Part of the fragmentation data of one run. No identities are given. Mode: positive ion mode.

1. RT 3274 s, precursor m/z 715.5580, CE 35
| m/z | интенсивность |
| ----- | ----- |
| 706.994 | 45 |
| 697.163 | 999 |
| 669.544 | 132 |
| 655.854 | 87 |
| 605.377 | 36 |
| 597.623 | 46 |
| 577.532 | 37 |
| 574.849 | 160 |
| 573.884 | 147 |
| 570.727 | 111 |
| 566.529 | 60 |
| 535.507 | 204 |
| 534.866 | 190 |
| 413.430 | 73 |
| 377.033 | 48 |
| 335.317 | 54 |
| 316.935 | 50 |
| 233.823 | 85 |

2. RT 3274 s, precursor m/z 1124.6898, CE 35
| m/z | интенсивность |
| ----- | ----- |
| 1106.531 | 287 |
| 1096.770 | 28 |
| 1067.538 | 34 |
| 1066.577 | 999 |
| 1065.673 | 131 |
| 1038.520 | 46 |
| 995.575 | 64 |

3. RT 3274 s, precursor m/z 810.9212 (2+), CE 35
| m/z | интенсивность |
| ----- | ----- |
| 1222.503 | 35 |
| 1221.485 | 65 |
| 1165.538 | 76 |
| 1164.533 | 177 |
| 1066.514 | 41 |
| 1065.436 | 71 |
| 994.442 | 38 |
| 801.628 | 27 |
| 793.842 | 27 |
| 793.138 | 66 |
| 788.515 | 79 |
| 787.885 | 129 |
| 736.605 | 999 |
| 728.069 | 36 |
| 722.601 | 126 |
| 680.969 | 45 |
| 680.033 | 478 |
| 666.115 | 122 |

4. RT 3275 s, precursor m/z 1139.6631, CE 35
| m/z | интенсивность |
| ----- | ----- |
| 1121.579 | 368 |
| 1111.660 | 23 |
| 1082.648 | 28 |
| 1081.555 | 999 |
| 1053.479 | 27 |
| 1010.549 | 41 |

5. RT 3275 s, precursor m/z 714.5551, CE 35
| m/z | интенсивность |
| ----- | ----- |
| 696.266 | 999 |
| 573.278 | 60 |
| 552.175 | 36 |
| 534.370 | 316 |

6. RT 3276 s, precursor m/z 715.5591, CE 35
| m/z | интенсивность |
| ----- | ----- |
| 706.750 | 39 |
| 698.382 | 40 |
| 697.418 | 999 |
| 684.444 | 40 |
| 670.519 | 80 |
| 651.448 | 43 |
| 649.190 | 29 |
| 643.704 | 44 |
| 584.019 | 53 |
| 574.279 | 126 |
| 553.859 | 28 |
| 535.497 | 322 |
| 534.054 | 71 |
| 459.380 | 79 |
| 433.252 | 45 |
| 377.843 | 44 |
| 339.368 | 29 |
| 337.999 | 29 |

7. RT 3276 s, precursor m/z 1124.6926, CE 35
| m/z | интенсивность |
| ----- | ----- |
| 1106.636 | 266 |
| 1105.727 | 91 |
| 1096.633 | 37 |
| 1067.622 | 38 |
| 1066.617 | 999 |
| 1065.764 | 446 |
| 1038.644 | 36 |
| 1037.709 | 22 |
| 995.675 | 76 |
| 994.598 | 31 |

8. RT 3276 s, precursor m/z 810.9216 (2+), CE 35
| m/z | интенсивность |
| ----- | ----- |
| 1222.537 | 145 |
| 1221.504 | 103 |
| 1165.581 | 166 |
| 1164.556 | 453 |
| 1065.418 | 126 |
| 793.450 | 208 |
| 788.853 | 87 |
| 788.056 | 326 |
| 737.471 | 297 |
| 736.843 | 999 |
| 736.222 | 945 |
| 723.006 | 171 |
| 722.310 | 161 |
| 680.511 | 570 |
| 679.763 | 715 |
| 666.516 | 133 |
| 665.855 | 182 |
| 308.218 | 77 |

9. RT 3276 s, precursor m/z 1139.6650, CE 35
| m/z | интенсивность |
| ----- | ----- |
| 1121.597 | 368 |
| 1111.771 | 21 |
| 1082.551 | 35 |
| 1081.568 | 999 |
| 1053.568 | 34 |
| 1010.552 | 45 |

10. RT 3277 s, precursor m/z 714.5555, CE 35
| m/z | интенсивность |
| ----- | ----- |
| 696.353 | 999 |
| 573.354 | 50 |
| 552.020 | 41 |
| 534.274 | 298 |

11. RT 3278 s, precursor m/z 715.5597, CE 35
| m/z | интенсивность |
| ----- | ----- |
| 697.332 | 999 |
| 687.191 | 39 |
| 668.935 | 33 |
| 665.478 | 46 |
| 664.380 | 31 |
| 587.226 | 27 |
| 575.441 | 43 |
| 574.576 | 49 |
| 549.576 | 61 |
| 535.443 | 240 |
| 534.589 | 30 |
| 495.424 | 35 |
| 452.146 | 29 |
| 417.927 | 38 |
| 402.183 | 55 |
| 394.202 | 42 |
| 358.287 | 71 |
| 261.967 | 52 |

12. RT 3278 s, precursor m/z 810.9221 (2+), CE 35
| m/z | интенсивность |
| ----- | ----- |
| 1222.524 | 35 |
| 1221.483 | 82 |
| 1165.483 | 115 |
| 1164.519 | 164 |
| 1066.462 | 34 |
| 1065.415 | 70 |
| 994.413 | 42 |
| 793.634 | 78 |
| 792.880 | 43 |
| 788.914 | 29 |
| 788.054 | 181 |
| 737.384 | 97 |
| 736.562 | 999 |
| 727.619 | 42 |
| 722.608 | 141 |
| 681.013 | 45 |
| 680.044 | 522 |
| 666.000 | 146 |

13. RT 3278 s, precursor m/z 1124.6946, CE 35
| m/z | интенсивность |
| ----- | ----- |
| 1106.653 | 193 |
| 1106.032 | 25 |
| 1096.617 | 26 |
| 1067.669 | 27 |
| 1066.534 | 999 |
| 1038.622 | 29 |
| 995.584 | 52 |

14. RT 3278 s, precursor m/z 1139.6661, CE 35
| m/z | интенсивность |
| ----- | ----- |
| 1121.600 | 408 |
| 1111.557 | 29 |
| 1082.620 | 35 |
| 1081.539 | 999 |
| 1053.518 | 32 |
| 1010.629 | 46 |

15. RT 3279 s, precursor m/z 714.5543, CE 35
| m/z | интенсивность |
| ----- | ----- |
| 696.327 | 999 |
| 573.385 | 57 |
| 551.968 | 50 |
| 534.367 | 240 |
| 516.515 | 25 |

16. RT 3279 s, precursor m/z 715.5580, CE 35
| m/z | интенсивность |
| ----- | ----- |
| 706.465 | 46 |
| 698.055 | 31 |
| 697.254 | 999 |
| 696.054 | 58 |
| 657.792 | 31 |
| 608.172 | 30 |
| 597.653 | 24 |
| 574.438 | 34 |
| 553.111 | 69 |
| 535.167 | 412 |
| 516.743 | 62 |
| 503.003 | 31 |
| 492.133 | 24 |
| 401.454 | 37 |
| 358.739 | 84 |
| 338.392 | 36 |
| 323.123 | 39 |
| 256.122 | 27 |

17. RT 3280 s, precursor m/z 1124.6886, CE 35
| m/z | интенсивность |
| ----- | ----- |
| 1106.621 | 254 |
| 1105.655 | 151 |
| 1096.709 | 36 |
| 1095.578 | 24 |
| 1067.656 | 31 |
| 1066.616 | 999 |
| 1065.634 | 645 |
| 1038.607 | 34 |
| 1037.669 | 30 |
| 995.616 | 60 |
| 994.569 | 53 |

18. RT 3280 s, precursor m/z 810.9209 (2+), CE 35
| m/z | интенсивность |
| ----- | ----- |
| 1222.540 | 55 |
| 1221.495 | 95 |
| 1165.493 | 93 |
| 1164.465 | 170 |
| 1066.579 | 33 |
| 1065.388 | 62 |
| 994.465 | 49 |
| 793.880 | 30 |
| 793.182 | 87 |
| 788.042 | 215 |
| 737.388 | 106 |
| 736.577 | 999 |
| 727.749 | 50 |
| 722.656 | 140 |
| 680.934 | 53 |
| 680.094 | 512 |
| 666.023 | 109 |
| 308.284 | 31 |

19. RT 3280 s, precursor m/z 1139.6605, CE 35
| m/z | интенсивность |
| ----- | ----- |
| 1121.549 | 406 |
| 1111.665 | 26 |
| 1082.661 | 25 |
| 1081.520 | 999 |
| 1053.558 | 26 |
| 1010.603 | 43 |

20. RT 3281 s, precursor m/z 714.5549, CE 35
| m/z | интенсивность |
| ----- | ----- |
| 696.319 | 999 |
| 573.361 | 81 |
| 552.179 | 31 |
| 534.332 | 343 |

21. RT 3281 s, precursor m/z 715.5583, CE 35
| m/z | интенсивность |
| ----- | ----- |
| 698.214 | 64 |
| 697.434 | 999 |
| 696.683 | 122 |
| 693.513 | 100 |
| 692.811 | 168 |
| 644.396 | 26 |
| 643.379 | 61 |
| 631.447 | 34 |
| 615.579 | 38 |
| 580.021 | 34 |
| 576.255 | 55 |
| 574.597 | 68 |
| 573.475 | 45 |
| 535.488 | 480 |
| 534.359 | 37 |
| 532.226 | 22 |
| 502.591 | 48 |
| 263.240 | 60 |

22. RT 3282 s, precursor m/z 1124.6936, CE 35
| m/z | интенсивность |
| ----- | ----- |
| 1106.628 | 241 |
| 1105.594 | 88 |
| 1096.636 | 40 |
| 1067.735 | 21 |
| 1066.627 | 999 |
| 1065.584 | 398 |
| 1038.647 | 32 |
| 995.643 | 64 |
| 994.589 | 30 |

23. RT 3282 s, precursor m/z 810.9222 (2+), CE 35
| m/z | интенсивность |
| ----- | ----- |
| 1222.599 | 71 |
| 1221.495 | 137 |
| 1165.541 | 143 |
| 1164.582 | 254 |
| 1065.456 | 148 |
| 994.460 | 70 |
| 793.990 | 72 |
| 793.145 | 142 |
| 788.597 | 124 |
| 787.898 | 171 |
| 737.002 | 716 |
| 736.379 | 999 |
| 727.675 | 84 |
| 723.015 | 101 |
| 722.374 | 149 |
| 680.489 | 375 |
| 679.783 | 487 |
| 666.106 | 221 |

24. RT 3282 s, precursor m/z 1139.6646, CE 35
| m/z | интенсивность |
| ----- | ----- |
| 1121.614 | 394 |
| 1111.658 | 25 |
| 1082.566 | 33 |
| 1081.572 | 999 |
| 1053.569 | 27 |
| 1010.563 | 48 |

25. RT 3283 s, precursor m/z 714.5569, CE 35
| m/z | интенсивность |
| ----- | ----- |
| 696.494 | 999 |
| 695.894 | 134 |
| 573.521 | 53 |
| 552.277 | 38 |
| 534.362 | 256 |
| 516.627 | 23 |
| 245.201 | 21 |

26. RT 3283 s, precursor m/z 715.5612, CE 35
| m/z | интенсивность |
| ----- | ----- |
| 706.544 | 87 |
| 697.346 | 999 |
| 662.808 | 21 |
| 589.567 | 22 |
| 574.585 | 42 |
| 553.025 | 42 |
| 550.226 | 27 |
| 535.271 | 258 |
| 517.361 | 35 |
| 488.365 | 25 |
| 394.290 | 25 |
| 279.132 | 24 |

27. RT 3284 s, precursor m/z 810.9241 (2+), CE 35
| m/z | интенсивность |
| ----- | ----- |
| 1222.495 | 30 |
| 1221.464 | 63 |
| 1165.531 | 93 |
| 1164.514 | 166 |
| 1066.462 | 36 |
| 1065.441 | 71 |
| 994.357 | 51 |
| 793.693 | 59 |
| 792.945 | 44 |
| 788.154 | 217 |
| 737.384 | 102 |
| 736.532 | 999 |
| 728.225 | 27 |
| 727.388 | 34 |
| 722.679 | 126 |
| 680.484 | 273 |
| 679.831 | 276 |
| 666.029 | 103 |

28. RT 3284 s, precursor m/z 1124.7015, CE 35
| m/z | интенсивность |
| ----- | ----- |
| 1106.570 | 242 |
| 1096.533 | 31 |
| 1067.561 | 34 |
| 1066.552 | 999 |
| 1038.596 | 36 |
| 995.566 | 58 |

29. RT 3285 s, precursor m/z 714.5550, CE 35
| m/z | интенсивность |
| ----- | ----- |
| 696.347 | 999 |
| 573.276 | 85 |
| 552.195 | 55 |
| 551.542 | 38 |
| 534.274 | 313 |
| 516.650 | 22 |

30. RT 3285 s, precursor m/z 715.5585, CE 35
| m/z | интенсивность |
| ----- | ----- |
| 697.361 | 999 |
| 695.545 | 165 |
| 657.459 | 95 |
| 653.422 | 26 |
| 629.873 | 64 |
| 617.479 | 41 |
| 613.510 | 79 |
| 574.321 | 74 |
| 573.532 | 172 |
| 567.240 | 27 |
| 552.231 | 54 |
| 535.373 | 151 |
| 534.154 | 115 |
| 505.582 | 74 |
| 476.338 | 65 |
| 459.440 | 38 |
| 441.440 | 36 |
| 384.740 | 28 |

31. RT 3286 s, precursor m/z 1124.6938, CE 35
| m/z | интенсивность |
| ----- | ----- |
| 1106.603 | 248 |
| 1105.660 | 91 |
| 1096.594 | 46 |
| 1067.573 | 44 |
| 1066.606 | 999 |
| 1065.578 | 362 |
| 1062.735 | 21 |
| 1038.690 | 39 |
| 995.532 | 64 |
| 994.492 | 31 |

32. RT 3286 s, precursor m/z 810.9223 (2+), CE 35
| m/z | интенсивность |
| ----- | ----- |
| 1222.620 | 40 |
| 1221.543 | 79 |
| 1165.538 | 85 |
| 1164.548 | 184 |
| 1065.359 | 91 |
| 994.362 | 63 |
| 801.697 | 30 |
| 793.463 | 120 |
| 788.946 | 43 |
| 787.995 | 198 |
| 737.443 | 94 |
| 736.538 | 999 |
| 723.108 | 76 |
| 722.436 | 79 |
| 680.883 | 70 |
| 680.039 | 478 |
| 666.493 | 84 |
| 665.755 | 71 |

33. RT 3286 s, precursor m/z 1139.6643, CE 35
| m/z | интенсивность |
| ----- | ----- |
| 1121.593 | 407 |
| 1111.535 | 25 |
| 1082.661 | 35 |
| 1081.596 | 999 |
| 1053.565 | 32 |
| 1010.522 | 39 |

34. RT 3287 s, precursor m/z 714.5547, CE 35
| m/z | интенсивность |
| ----- | ----- |
| 697.403 | 21 |
| 696.368 | 999 |
| 670.174 | 26 |
| 552.224 | 56 |
| 534.310 | 270 |
| 516.380 | 25 |

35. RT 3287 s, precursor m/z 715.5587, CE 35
| m/z | интенсивность |
| ----- | ----- |
| 698.743 | 37 |
| 697.337 | 999 |
| 672.868 | 25 |
| 670.030 | 37 |
| 669.302 | 33 |
| 654.327 | 38 |
| 647.766 | 40 |
| 574.526 | 58 |
| 553.737 | 34 |
| 552.606 | 78 |
| 535.348 | 179 |
| 534.233 | 21 |
| 530.491 | 37 |
| 473.332 | 27 |
| 471.487 | 22 |
| 413.475 | 23 |
| 271.180 | 34 |
| 222.972 | 29 |

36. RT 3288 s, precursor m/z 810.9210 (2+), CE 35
| m/z | интенсивность |
| ----- | ----- |
| 1222.490 | 81 |
| 1221.478 | 134 |
| 1165.529 | 156 |
| 1164.517 | 278 |
| 1066.502 | 51 |
| 1065.491 | 127 |
| 994.417 | 66 |
| 794.084 | 41 |
| 793.191 | 128 |
| 788.087 | 334 |
| 736.949 | 814 |
| 736.275 | 999 |
| 727.679 | 72 |
| 723.001 | 124 |
| 722.352 | 134 |
| 680.459 | 404 |
| 679.808 | 464 |
| 666.068 | 211 |

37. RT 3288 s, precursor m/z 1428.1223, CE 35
| m/z | интенсивность |
| ----- | ----- |
| 1147.671 | 580 |
| 1059.936 | 999 |

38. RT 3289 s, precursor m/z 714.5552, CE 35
| m/z | интенсивность |
| ----- | ----- |
| 697.288 | 21 |
| 696.366 | 999 |
| 573.470 | 50 |
| 552.168 | 49 |
| 534.275 | 293 |
| 516.660 | 23 |

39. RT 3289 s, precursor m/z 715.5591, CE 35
| m/z | интенсивность |
| ----- | ----- |
| 697.418 | 999 |
| 692.144 | 41 |
| 687.274 | 41 |
| 669.567 | 25 |
| 668.928 | 28 |
| 653.495 | 56 |
| 643.798 | 48 |
| 574.316 | 121 |
| 567.224 | 31 |
| 563.560 | 27 |
| 535.466 | 175 |
| 516.550 | 117 |
| 467.553 | 44 |
| 440.388 | 51 |
| 403.384 | 35 |
| 392.274 | 31 |
| 357.205 | 53 |
| 317.286 | 26 |

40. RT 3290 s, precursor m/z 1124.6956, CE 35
| m/z | интенсивность |
| ----- | ----- |
| 1106.645 | 253 |
| 1105.842 | 62 |
| 1096.638 | 34 |
| 1067.600 | 34 |
| 1066.651 | 999 |
| 1065.761 | 280 |
| 1038.612 | 39 |
| 995.512 | 70 |
| 864.501 | 25 |

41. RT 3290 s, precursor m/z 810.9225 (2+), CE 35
| m/z | интенсивность |
| ----- | ----- |
| 1222.529 | 59 |
| 1221.520 | 75 |
| 1165.516 | 98 |
| 1164.448 | 187 |
| 1066.400 | 39 |
| 1065.391 | 92 |
| 994.504 | 34 |
| 793.897 | 34 |
| 793.113 | 64 |
| 788.028 | 179 |
| 737.376 | 134 |
| 736.523 | 999 |
| 727.615 | 53 |
| 722.599 | 144 |
| 680.916 | 42 |
| 680.040 | 500 |
| 666.025 | 138 |
| 538.406 | 30 |

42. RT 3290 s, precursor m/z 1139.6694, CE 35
| m/z | интенсивность |
| ----- | ----- |
| 1121.550 | 370 |
| 1111.765 | 21 |
| 1082.667 | 44 |
| 1081.528 | 999 |
| 1053.608 | 28 |
| 1010.535 | 38 |

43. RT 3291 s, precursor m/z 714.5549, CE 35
| m/z | интенсивность |
| ----- | ----- |
| 696.342 | 999 |
| 573.423 | 70 |
| 552.295 | 26 |
| 534.313 | 258 |
| 516.481 | 24 |
| 283.189 | 22 |

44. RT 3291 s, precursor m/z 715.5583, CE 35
| m/z | интенсивность |
| ----- | ----- |
| 698.215 | 48 |
| 697.408 | 999 |
| 696.789 | 172 |
| 669.397 | 116 |
| 666.545 | 52 |
| 637.177 | 63 |
| 610.450 | 38 |
| 574.584 | 102 |
| 556.288 | 59 |
| 553.439 | 64 |
| 535.252 | 324 |
| 534.259 | 174 |
| 517.555 | 138 |
| 465.219 | 41 |
| 398.262 | 36 |
| 335.310 | 62 |
| 310.898 | 71 |
| 280.342 | 64 |

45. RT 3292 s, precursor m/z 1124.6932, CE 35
| m/z | интенсивность |
| ----- | ----- |
| 1106.697 | 216 |
| 1106.037 | 49 |
| 1096.578 | 36 |
| 1067.665 | 32 |
| 1066.599 | 999 |
| 1065.753 | 187 |
| 1038.591 | 27 |
| 995.532 | 78 |

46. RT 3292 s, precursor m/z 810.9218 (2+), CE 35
| m/z | интенсивность |
| ----- | ----- |
| 1222.546 | 41 |
| 1221.595 | 73 |
| 1165.497 | 93 |
| 1164.486 | 196 |
| 1066.465 | 43 |
| 1065.496 | 63 |
| 994.487 | 34 |
| 793.762 | 47 |
| 793.036 | 48 |
| 788.096 | 165 |
| 737.520 | 78 |
| 736.577 | 999 |
| 727.796 | 51 |
| 722.600 | 141 |
| 680.968 | 53 |
| 680.071 | 545 |
| 666.023 | 129 |
| 308.356 | 30 |

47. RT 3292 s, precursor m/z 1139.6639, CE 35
| m/z | интенсивность |
| ----- | ----- |
| 1121.581 | 418 |
| 1111.662 | 33 |
| 1082.628 | 40 |
| 1081.560 | 999 |
| 1053.578 | 30 |
| 1010.568 | 46 |

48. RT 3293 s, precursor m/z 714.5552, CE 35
| m/z | интенсивность |
| ----- | ----- |
| 697.085 | 24 |
| 696.300 | 999 |
| 683.381 | 25 |
| 573.308 | 32 |
| 552.088 | 37 |
| 534.353 | 231 |

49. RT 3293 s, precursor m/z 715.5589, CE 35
| m/z | интенсивность |
| ----- | ----- |
| 697.384 | 999 |
| 689.948 | 35 |
| 684.086 | 30 |
| 673.156 | 31 |
| 623.720 | 42 |
| 574.313 | 142 |
| 535.299 | 205 |
| 534.309 | 42 |
| 517.582 | 31 |
| 505.278 | 30 |
| 477.349 | 49 |
| 461.385 | 33 |
| 456.947 | 20 |
| 397.067 | 27 |
| 284.258 | 160 |

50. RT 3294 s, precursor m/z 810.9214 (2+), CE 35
| m/z | интенсивность |
| ----- | ----- |
| 1222.499 | 119 |
| 1221.489 | 102 |
| 1165.525 | 155 |
| 1164.503 | 306 |
| 1065.371 | 115 |
| 794.025 | 62 |
| 793.264 | 150 |
| 788.044 | 356 |
| 737.042 | 861 |
| 736.352 | 999 |
| 728.504 | 62 |
| 727.816 | 59 |
| 723.029 | 142 |
| 722.392 | 126 |
| 680.446 | 522 |
| 679.818 | 448 |
| 666.123 | 194 |
| 456.282 | 60 |

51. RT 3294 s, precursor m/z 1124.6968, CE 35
| m/z | интенсивность |
| ----- | ----- |
| 1106.651 | 220 |
| 1105.756 | 120 |
| 1096.594 | 39 |
| 1067.585 | 28 |
| 1066.586 | 999 |
| 1065.649 | 418 |
| 1038.679 | 32 |
| 1037.838 | 20 |
| 995.542 | 65 |
| 994.555 | 40 |

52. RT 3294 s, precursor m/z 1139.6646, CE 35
| m/z | интенсивность |
| ----- | ----- |
| 1121.605 | 386 |
| 1111.562 | 32 |
| 1082.609 | 34 |
| 1081.523 | 999 |
| 1053.516 | 29 |
| 1010.555 | 39 |

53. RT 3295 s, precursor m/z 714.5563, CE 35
| m/z | интенсивность |
| ----- | ----- |
| 696.362 | 999 |
| 573.522 | 49 |
| 552.042 | 54 |
| 534.291 | 309 |
| 516.547 | 21 |

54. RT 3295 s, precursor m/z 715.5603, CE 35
| m/z | интенсивность |
| ----- | ----- |
| 698.504 | 112 |
| 697.316 | 999 |
| 683.927 | 48 |
| 669.657 | 66 |
| 659.660 | 80 |
| 596.373 | 41 |
| 583.406 | 40 |
| 574.558 | 142 |
| 554.325 | 44 |
| 549.581 | 127 |
| 546.247 | 46 |
| 535.316 | 373 |
| 534.424 | 134 |
| 503.235 | 41 |
| 476.527 | 126 |
| 415.940 | 66 |
| 337.769 | 72 |
| 283.693 | 32 |

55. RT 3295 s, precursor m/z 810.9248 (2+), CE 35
| m/z | интенсивность |
| ----- | ----- |
| 1222.475 | 78 |
| 1221.493 | 125 |
| 1165.493 | 206 |
| 1164.483 | 344 |
| 1066.536 | 67 |
| 1065.489 | 143 |
| 801.549 | 73 |
| 793.089 | 140 |
| 788.093 | 260 |
| 736.992 | 953 |
| 736.305 | 999 |
| 727.719 | 98 |
| 723.131 | 106 |
| 722.317 | 138 |
| 680.521 | 446 |
| 679.771 | 532 |
| 666.446 | 124 |
| 665.742 | 117 |

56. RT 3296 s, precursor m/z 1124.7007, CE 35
| m/z | интенсивность |
| ----- | ----- |
| 1106.623 | 240 |
| 1105.655 | 152 |
| 1096.592 | 41 |
| 1095.580 | 25 |
| 1067.556 | 31 |
| 1066.601 | 999 |
| 1065.621 | 632 |
| 1038.654 | 37 |
| 1037.618 | 21 |
| 995.638 | 60 |
| 994.599 | 48 |
| 864.478 | 21 |

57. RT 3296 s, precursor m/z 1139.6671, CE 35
| m/z | интенсивность |
| ----- | ----- |
| 1121.579 | 384 |
| 1111.617 | 30 |
| 1082.520 | 40 |
| 1081.564 | 999 |
| 1053.592 | 24 |
| 1010.520 | 39 |

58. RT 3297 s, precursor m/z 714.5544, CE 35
| m/z | интенсивность |
| ----- | ----- |
| 697.297 | 27 |
| 696.320 | 999 |
| 573.385 | 66 |
| 551.728 | 55 |
| 534.397 | 264 |
| 516.870 | 23 |
| 283.172 | 37 |

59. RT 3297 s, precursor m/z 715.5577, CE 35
| m/z | интенсивность |
| ----- | ----- |
| 698.199 | 120 |
| 697.282 | 999 |
| 688.491 | 49 |
| 684.170 | 34 |
| 669.533 | 30 |
| 585.568 | 36 |
| 574.560 | 145 |
| 554.517 | 100 |
| 548.467 | 36 |
| 535.157 | 171 |
| 534.328 | 93 |
| 516.710 | 86 |
| 490.459 | 53 |
| 483.374 | 54 |
| 477.424 | 51 |
| 455.235 | 102 |
| 446.160 | 47 |
| 335.337 | 51 |

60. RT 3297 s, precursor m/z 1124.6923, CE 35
| m/z | интенсивность |
| ----- | ----- |
| 1106.669 | 221 |
| 1106.033 | 84 |
| 1096.621 | 37 |
| 1067.598 | 41 |
| 1066.630 | 999 |
| 1065.813 | 257 |
| 1038.691 | 36 |
| 995.593 | 75 |
| 864.465 | 23 |

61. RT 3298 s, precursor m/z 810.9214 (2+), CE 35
| m/z | интенсивность |
| ----- | ----- |
| 1222.490 | 68 |
| 1221.486 | 111 |
| 1165.503 | 132 |
| 1164.477 | 204 |
| 1066.518 | 46 |
| 1065.397 | 95 |
| 994.401 | 54 |
| 793.528 | 180 |
| 792.773 | 46 |
| 788.972 | 50 |
| 788.068 | 308 |
| 737.018 | 589 |
| 736.346 | 999 |
| 727.759 | 43 |
| 722.584 | 207 |
| 680.910 | 74 |
| 680.031 | 722 |
| 666.034 | 207 |

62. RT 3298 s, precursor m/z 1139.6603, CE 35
| m/z | интенсивность |
| ----- | ----- |
| 1121.561 | 375 |
| 1111.599 | 28 |
| 1082.592 | 42 |
| 1081.500 | 999 |
| 1053.720 | 24 |
| 1010.563 | 43 |

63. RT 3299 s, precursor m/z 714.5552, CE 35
| m/z | интенсивность |
| ----- | ----- |
| 698.499 | 28 |
| 697.269 | 63 |
| 696.316 | 999 |
| 573.331 | 30 |
| 534.292 | 278 |

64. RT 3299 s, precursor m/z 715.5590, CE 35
| m/z | интенсивность |
| ----- | ----- |
| 705.764 | 87 |
| 698.220 | 184 |
| 697.238 | 999 |
| 664.904 | 77 |
| 650.617 | 42 |
| 643.437 | 52 |
| 594.009 | 45 |
| 579.252 | 107 |
| 574.414 | 207 |
| 549.752 | 44 |
| 544.106 | 65 |
| 535.503 | 325 |
| 459.289 | 37 |
| 358.419 | 52 |
| 327.384 | 43 |
| 284.344 | 146 |
| 283.297 | 241 |
| 237.113 | 68 |

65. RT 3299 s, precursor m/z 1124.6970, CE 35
| m/z | интенсивность |
| ----- | ----- |
| 1106.530 | 304 |
| 1096.624 | 39 |
| 1067.625 | 34 |
| 1066.610 | 999 |
| 1065.729 | 230 |
| 1038.588 | 42 |
| 995.631 | 63 |

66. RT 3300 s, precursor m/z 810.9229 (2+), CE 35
| m/z | интенсивность |
| ----- | ----- |
| 1222.618 | 67 |
| 1221.556 | 134 |
| 1165.562 | 160 |
| 1164.511 | 299 |
| 1066.577 | 67 |
| 1065.450 | 132 |
| 793.979 | 91 |
| 793.069 | 151 |
| 788.524 | 184 |
| 787.904 | 227 |
| 736.970 | 863 |
| 736.323 | 999 |
| 727.670 | 68 |
| 722.614 | 250 |
| 680.953 | 87 |
| 680.060 | 913 |
| 666.469 | 154 |
| 665.837 | 145 |

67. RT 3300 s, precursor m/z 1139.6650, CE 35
| m/z | интенсивность |
| ----- | ----- |
| 1121.591 | 379 |
| 1111.724 | 27 |
| 1082.517 | 29 |
| 1081.562 | 999 |
| 1053.463 | 23 |
| 1010.474 | 40 |

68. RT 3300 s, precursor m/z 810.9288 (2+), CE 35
| m/z | интенсивность |
| ----- | ----- |
| 1222.484 | 95 |
| 1221.539 | 119 |
| 1165.546 | 139 |
| 1164.516 | 251 |
| 1066.419 | 75 |
| 1065.433 | 123 |
| 994.467 | 75 |
| 801.596 | 69 |
| 793.526 | 125 |
| 788.997 | 42 |
| 788.023 | 340 |
| 736.945 | 804 |
| 736.330 | 999 |
| 727.673 | 110 |
| 722.600 | 248 |
| 680.523 | 310 |
| 679.869 | 551 |
| 666.094 | 194 |

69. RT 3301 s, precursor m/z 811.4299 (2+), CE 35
| m/z | интенсивность |
| ----- | ----- |
| 1222.591 | 53 |
| 1221.614 | 32 |
| 1166.517 | 39 |
| 1165.556 | 155 |
| 1164.560 | 66 |
| 1066.468 | 59 |
| 1065.434 | 43 |
| 802.072 | 46 |
| 794.059 | 81 |
| 793.366 | 32 |
| 789.238 | 37 |
| 788.369 | 138 |
| 737.952 | 37 |
| 736.957 | 999 |
| 722.801 | 100 |
| 681.431 | 41 |
| 680.398 | 509 |
| 666.239 | 123 |

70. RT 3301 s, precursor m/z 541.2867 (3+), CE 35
| m/z | интенсивность |
| ----- | ----- |
| 736.561 | 999 |
| 679.992 | 43 |
| 582.904 | 25 |
| 525.691 | 68 |
| 509.691 | 84 |
| 497.978 | 43 |
| 491.388 | 117 |

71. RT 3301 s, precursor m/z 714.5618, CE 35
| m/z | интенсивность |
| ----- | ----- |
| 697.323 | 235 |
| 696.608 | 830 |
| 687.080 | 186 |
| 679.335 | 524 |
| 673.155 | 210 |
| 672.279 | 453 |
| 657.976 | 548 |
| 654.283 | 215 |
| 604.326 | 280 |
| 600.495 | 154 |
| 587.283 | 156 |
| 570.436 | 999 |
| 568.418 | 171 |
| 553.947 | 369 |
| 553.269 | 603 |
| 338.017 | 177 |
| 290.198 | 162 |
| 245.163 | 203 |

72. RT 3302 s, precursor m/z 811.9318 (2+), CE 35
| m/z | интенсивность |
| ----- | ----- |
| 1223.646 | 78 |
| 1222.726 | 65 |
| 1166.583 | 157 |
| 1165.580 | 140 |
| 1067.510 | 75 |
| 794.741 | 69 |
| 794.035 | 82 |
| 789.527 | 70 |
| 788.904 | 190 |
| 737.962 | 289 |
| 737.341 | 999 |
| 736.658 | 383 |
| 728.490 | 84 |
| 723.609 | 122 |
| 722.788 | 86 |
| 680.933 | 563 |
| 680.155 | 279 |
| 666.596 | 200 |

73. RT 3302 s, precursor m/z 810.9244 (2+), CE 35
| m/z | интенсивность |
| ----- | ----- |
| 1222.607 | 42 |
| 1221.492 | 68 |
| 1165.467 | 84 |
| 1164.535 | 209 |
| 1066.594 | 30 |
| 1065.456 | 83 |
| 994.387 | 39 |
| 794.090 | 30 |
| 793.261 | 99 |
| 788.925 | 28 |
| 788.086 | 191 |
| 737.355 | 79 |
| 736.544 | 999 |
| 722.638 | 149 |
| 680.541 | 170 |
| 679.930 | 365 |
| 666.025 | 156 |
| 308.164 | 30 |

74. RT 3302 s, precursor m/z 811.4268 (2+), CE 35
| m/z | интенсивность |
| ----- | ----- |
| 1222.573 | 71 |
| 1166.532 | 52 |
| 1165.541 | 179 |
| 1164.482 | 87 |
| 1066.463 | 66 |
| 1065.465 | 51 |
| 995.369 | 40 |
| 802.427 | 34 |
| 794.014 | 87 |
| 788.497 | 213 |
| 737.570 | 230 |
| 736.833 | 999 |
| 728.565 | 39 |
| 722.916 | 195 |
| 680.399 | 632 |
| 666.520 | 102 |
| 665.761 | 36 |
| 308.203 | 31 |

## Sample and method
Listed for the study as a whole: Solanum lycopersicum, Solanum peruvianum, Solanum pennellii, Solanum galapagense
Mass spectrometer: LTQ-FT (Thermo Fisher Scientific)
Sample: organism: Solanum pennellii; cultivar: LA0716; tissue: fruit
Data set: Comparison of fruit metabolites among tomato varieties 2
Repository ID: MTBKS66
